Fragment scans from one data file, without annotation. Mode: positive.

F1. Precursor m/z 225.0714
    (91.0514, 70)
    (115.0514, 61)
    (121.0257, 113)
    (127.0509, 152)
    (128.0585, 50)
    (135.0411, 119)
    (151.0513, 103)
    (152.0587, 999)
    (168.0537, 58)
    (171.0768, 56)
    (181.0617, 400)
    (197.0562, 55)
    (199.0723, 57)
    (209.0569, 325)

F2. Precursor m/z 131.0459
    (77.0353, 595)
    (103.0510, 999)
    (104.0530, 70)
    (131.0470, 116)

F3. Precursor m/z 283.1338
    (79.0140, 304)
    (107.0102, 112)
    (108.0775, 144)
    (123.0539, 999)
    (125.0206, 709)
    (127.0458, 78)
    (139.9987, 143)
    (177.1004, 210)
    (207.0616, 91)
    (230.1278, 789)
    (235.0588, 204)
    (253.0547, 74)
    (257.0467, 122)
    (272.0630, 114)

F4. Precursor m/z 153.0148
    (77.0352, 519)
    (79.0150, 56)
    (103.0503, 999)
    (103.0591, 209)
    (125.0195, 111)
    (153.0125, 216)

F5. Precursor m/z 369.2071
    (70.0622, 231)
    (121.0625, 72)
    (151.0349, 61)
    (191.0667, 999)
    (192.0706, 113)

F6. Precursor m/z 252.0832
    (86.0563, 135)
    (130.0546, 198)
    (135.0561, 892)
    (139.0487, 159)
    (141.0572, 256)
    (146.0594, 271)
    (148.0699, 436)
    (164.9753, 119)
    (175.0760, 135)
    (178.0782, 311)
    (200.0661, 174)
    (225.0549, 999)
    (235.0595, 155)
    (252.0800, 656)

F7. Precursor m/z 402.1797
    (103.0494, 96)
    (205.0812, 85)
    (214.0577, 57)
    (229.0819, 258)
    (247.0936, 999)
    (248.0954, 98)
    (259.0903, 64)
    (269.0752, 359)
    (313.1019, 43)
    (355.1145, 42)

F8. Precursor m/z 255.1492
    (77.0355, 84)
    (91.0513, 109)
    (121.0258, 146)
    (127.0512, 110)
    (128.0584, 137)
    (135.0414, 135)
    (151.0511, 88)
    (152.0590, 999)
    (171.0772, 58)
    (181.0618, 414)
    (199.0722, 73)
    (209.0570, 387)
    (227.0671, 245)
    (237.0509, 63)

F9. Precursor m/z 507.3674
    (73.0363, 114)
    (89.0563, 274)
    (133.0822, 999)
    (147.0610, 162)
    (177.1070, 326)
    (221.0806, 110)
    (265.9597, 804)
    (281.0475, 105)
    (341.0110, 134)
    (355.0656, 99)
    (355.2763, 83)
    (362.9167, 246)
    (429.0815, 135)
    (457.2801, 124)

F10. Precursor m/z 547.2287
    (70.0613, 380)
    (97.0250, 46)
    (131.0457, 999)
    (132.0482, 69)
    (147.0411, 64)
    (167.0662, 47)
    (460.1937, 54)
    (495.1430, 114)
    (531.2263, 45)
    (547.2296, 40)

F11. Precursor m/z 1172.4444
    (111.0403, 33)
    (187.0551, 39)
    (203.0887, 62)
    (205.0666, 404)
    (293.1218, 53)
    (365.1052, 155)
    (389.1321, 27)
    (472.1920, 25)
    (1172.4449, 999)

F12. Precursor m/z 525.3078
    (73.0393, 103)
    (89.0563, 274)
    (133.0822, 999)
    (147.0610, 162)
    (221.0806, 110)
    (251.0448, 49)
    (266.9885, 66)
    (341.0110, 134)
    (401.9311, 76)
    (457.2801, 124)
    (491.4166, 89)
    (503.3238, 70)
    (513.4068, 50)
    (525.3060, 73)

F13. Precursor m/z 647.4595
    (337.2699, 85)
    (599.4976, 96)
    (617.5093, 170)
    (639.4962, 999)

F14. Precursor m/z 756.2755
    (303.0778, 383)
    (384.1489, 70)
    (391.1102, 999)
    (633.2641, 161)
    (670.2524, 67)
    (672.2477, 84)
    (681.2569, 61)
    (697.2631, 108)
    (706.2770, 86)
    (721.2854, 67)
    (725.2660, 70)
    (733.2772, 74)
    (736.2827, 77)
    (740.2585, 80)

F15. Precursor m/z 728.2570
    (271.0566, 999)
    (455.0885, 187)

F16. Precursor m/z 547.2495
    (70.0610, 999)
    (107.0482, 76)
    (109.0253, 201)
    (127.0355, 716)
    (165.0513, 100)
    (190.0696, 121)
    (214.0916, 58)
    (221.0833, 103)
    (247.0845, 54)
    (257.0877, 55)
    (270.0941, 51)
    (418.1416, 67)
    (527.1993, 54)
    (528.1883, 137)

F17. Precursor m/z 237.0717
    (141.0583, 56)
    (151.0392, 431)
    (189.0499, 829)
    (190.0718, 41)
    (191.0658, 999)
    (217.0477, 122)
    (225.0482, 59)
    (233.0756, 593)

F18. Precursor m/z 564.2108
    (124.0403, 137)
    (224.0865, 515)
    (238.1071, 999)
    (244.0921, 313)
    (510.2077, 490)
    (512.1940, 241)
    (513.2113, 164)
    (522.2213, 220)
    (527.2321, 430)
    (541.1979, 207)
    (549.2258, 151)
    (553.2048, 151)
    (555.2255, 157)
    (560.2123, 190)

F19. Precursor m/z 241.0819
    (111.0416, 34)
    (128.0662, 102)
    (152.0596, 436)
    (165.0666, 270)
    (195.0778, 700)
    (208.0803, 32)
    (215.0800, 39)
    (223.0724, 357)
    (226.0638, 239)
    (231.0637, 86)
    (241.0813, 999)

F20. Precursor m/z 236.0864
    (68.9966, 155)
    (72.0785, 469)
    (108.0414, 973)
    (115.0532, 480)
    (117.0616, 313)
    (121.0291, 999)
    (122.0640, 370)
    (134.0959, 142)
    (140.0396, 291)
    (146.0583, 210)
    (157.0659, 345)
    (196.0921, 749)
    (204.0663, 189)
    (205.0451, 265)

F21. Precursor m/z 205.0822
    (77.0355, 84)
    (91.0513, 109)
    (107.0462, 47)
    (121.0258, 146)
    (127.0512, 248)
    (128.0584, 137)
    (135.0414, 135)
    (151.0511, 88)
    (152.0590, 999)
    (154.0697, 56)
    (171.0772, 58)
    (181.0618, 414)
    (184.0487, 41)
    (199.0722, 73)
